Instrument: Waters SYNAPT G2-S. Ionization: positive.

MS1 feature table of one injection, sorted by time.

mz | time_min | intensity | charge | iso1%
758.220 | 13.02 | 3.7e2 | - | -
172.094 | 13.02 | 3.7e2 | - | -
821.624 | 13.02 | 3.3e2 | - | -
131.064 | 13.03 | 8.1e2 | - | -
810.115 | 13.03 | 3.9e2 | - | -
885.603 | 13.03 | 3.5e2 | 1 | 48
291.142 | 13.03 | 2.9e2 | - | -
230.248 | 13.05 | 9.6e2 | - | -
187.145 | 13.05 | 6.2e2 | - | -
577.337 | 13.05 | 3.8e2 | - | -
195.122 | 13.05 | 3.3e2 | - | -
255.219 | 13.07 | 3.9e3 | - | -
194.118 | 13.07 | 8.2e2 | - | -
150.113 | 13.07 | 7.9e2 | - | -
240.232 | 13.07 | 5.2e2 | - | -
483.218 | 13.07 | 3.4e2 | - | -
124.087 | 13.09 | 1.6e3 | - | -
207.125 | 13.09 | 7.5e2 | - | -
103.955 | 13.10 | 4.7e2 | - | -
113.964 | 13.23 | 6.4e3 | - | -
116.975 | 13.25 | 2.5e3 | - | -
160.965 | 13.25 | 1.8e3 | - | -
214.918 | 13.25 | 1.5e3 | - | -
144.992 | 13.27 | 1.5e3 | - | -
244.917 | 13.27 | 6.8e2 | - | -
114.960 | 13.27 | 6.3e2 | - | -
277.867 | 13.29 | 4.8e2 | - | -
290.921 | 13.29 | 3.8e2 | - | -
279.093 | 13.30 | 1.0e3 | - | -
138.959 | 13.30 | 5.4e2 | - | -
277.892 | 13.32 | 3.5e2 | - | -
249.873 | 13.34 | 5.2e2 | - | -
137.988 | 13.35 | 1.2e3 | - | -
259.882 | 13.35 | 2.9e2 | - | -
194.117 | 13.35 | 2.9e2 | - | -
142.966 | 13.37 | 3.6e2 | - | -
237.934 | 13.37 | 3.3e2 | - | -
258.886 | 13.39 | 4.5e2 | - | -
247.893 | 13.39 | 3.8e2 | - | -
322.888 | 13.39 | 3.6e2 | - | -
103.009 | 13.39 | 2.8e2 | - | -
159.957 | 13.41 | 1.3e3 | - | -
158.962 | 13.42 | 4.2e2 | - | -
261.920 | 13.42 | 3.4e2 | - | -
392.815 | 13.42 | 2.9e2 | - | -
171.150 | 13.44 | 3.9e2 | - | -
201.888 | 13.44 | 3.7e2 | - | -
190.933 | 13.47 | 3.7e2 | - | -
277.888 | 13.47 | 2.8e2 | - | -
117.935 | 13.49 | 3.2e2 | - | -
209.939 | 13.50 | 5.6e2 | - | -
275.888 | 13.52 | 3.4e2 | - | -
130.966 | 13.54 | 5.4e2 | - | -
116.951 | 13.55 | 4.5e2 | - | -
115.967 | 13.55 | 3.6e2 | - | -
130.978 | 13.57 | 3.8e2 | - | -
276.884 | 13.62 | 4.5e2 | - | -
126.971 | 13.62 | 4.4e2 | - | -
112.956 | 13.64 | 3.6e2 | - | -
237.932 | 13.71 | 3.5e2 | - | -
275.891 | 13.87 | 2.9e2 | - | -
127.039 | 13.89 | 3.6e2 | - | -
102.013 | 13.93 | 3.1e2 | - | -
195.912 | 13.98 | 5.2e2 | - | -
115.966 | 13.98 | 3.4e2 | - | -
237.934 | 14.48 | 2.8e2 | - | -
145.031 | 14.60 | 3.1e2 | - | -
131.003 | 14.77 | 3.6e2 | - | -
